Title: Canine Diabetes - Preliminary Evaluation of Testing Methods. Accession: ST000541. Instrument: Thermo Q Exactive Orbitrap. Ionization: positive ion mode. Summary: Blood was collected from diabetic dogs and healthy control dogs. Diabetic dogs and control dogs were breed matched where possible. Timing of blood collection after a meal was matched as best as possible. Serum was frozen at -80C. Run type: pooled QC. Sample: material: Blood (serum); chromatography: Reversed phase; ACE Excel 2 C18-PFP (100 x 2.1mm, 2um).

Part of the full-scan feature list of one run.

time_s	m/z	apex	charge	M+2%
41	234.142	4.2e5	-	-
41	112.058	4.0e5	-	-
41	258.957	3.4e5	-	-
41	140.020	1.6e5	-	-
41	211.126	1.3e5	-	-
41	245.056	1.1e5	-	-
41	252.153	1.1e5	-	-
41	160.506	1.1e5	-	-
41	148.998	1.1e5	-	-
41	197.101	9.0e5	-	-
41	379.217	3.6e5	-	-
41	208.084	3.3e5	-	-
41	163.116	2.3e5	-	-
41	180.126	1.8e5	-	-
41	253.148	1.3e5	-	-
41	122.027	7.7e5	-	-
41	271.060	5.4e5	-	-
41	166.017	2.9e5	-	-
41	257.071	2.1e5	-	-
41	151.052	1.3e5	-	-
41	274.931	1.1e5	-	-
41	292.197	8.6e5	1	-
41	132.030	6.1e5	-	-
41	206.081	5.7e5	2	-
41	169.098	5.7e5	-	-
41	287.032	5.1e5	-	-
41	176.115	4.8e5	-	-
41	150.536	4.5e5	-	-
41	132.070	4.3e5	-	-
41	133.077	3.4e5	-	-
41	145.487	3.4e5	-	-
41	233.121	3.3e5	-	-
41	269.976	3.0e5	-	-
41	133.544	2.7e5	-	-
41	200.013	2.5e5	-	-
41	151.087	2.2e5	-	-
41	286.025	1.8e5	-	-
41	175.470	1.7e5	-	-
41	143.052	1.6e5	-	-
41	186.102	1.6e5	-	-
41	113.054	1.5e5	-	-
41	205.578	1.4e5	-	-
41	70.065	1.4e5	-	-
41	205.453	1.1e5	-	-
42	186.980	2.7e5	-	-
42	136.482	2.5e5	-	-
42	147.990	2.4e5	-	-
42	86.065	2.0e5	-	-
42	203.128	2.0e5	-	-
42	249.095	2.0e5	-	-
42	183.988	1.7e5	-	-
42	140.053	1.7e5	-	-
42	153.555	1.5e5	-	-
42	101.528	1.3e5	-	-
42	141.531	1.3e5	-	-
42	97.040	1.2e5	-	-
42	192.074	5.9e5	-	-
42	148.018	5.0e5	-	-
42	162.044	3.9e5	-	-
42	294.905	3.8e5	-	-
42	98.512	3.1e5	-	-
42	184.969	2.4e5	-	-
42	156.995	1.8e5	-	-
42	176.980	1.7e5	-	-
42	207.985	1.5e5	-	-
42	105.547	1.4e5	-	-
42	70.013	5.6e5	-	-
42	184.985	5.3e5	-	-
42	148.004	5.2e5	-	-
42	200.995	3.7e5	-	-
42	91.027	3.5e5	-	-
42	132.520	3.2e5	-	-
42	176.972	2.9e5	-	-
42	177.979	2.5e5	-	-
42	329.942	2.5e5	-	-
42	135.945	2.4e5	-	-
42	157.974	2.4e5	-	-
42	140.506	1.9e5	-	-
42	122.060	1.6e5	-	-
42	142.962	1.5e5	-	-
42	190.002	1.5e5	-	-
42	175.538	1.4e5	-	-
42	138.034	1.2e5	-	-
42	199.996	1.2e5	-	-
42	79.520	1.1e5	-	-
42	183.524	1.0e5	-	-
42	118.943	8.1e5	-	-
42	102.034	6.8e5	-	-
42	121.012	6.7e5	-	-
42	136.953	5.4e5	-	-
42	180.076	3.8e5	-	-
42	112.007	3.6e5	-	-
42	139.963	3.4e5	-	-
42	108.536	2.8e5	-	-
42	131.501	2.2e5	-	-
42	390.957	1.7e5	-	-
42	130.016	1.5e5	-	-
42	184.544	1.3e5	-	-
42	123.515	1.3e5	-	-
42	171.089	5.8e5	-	-
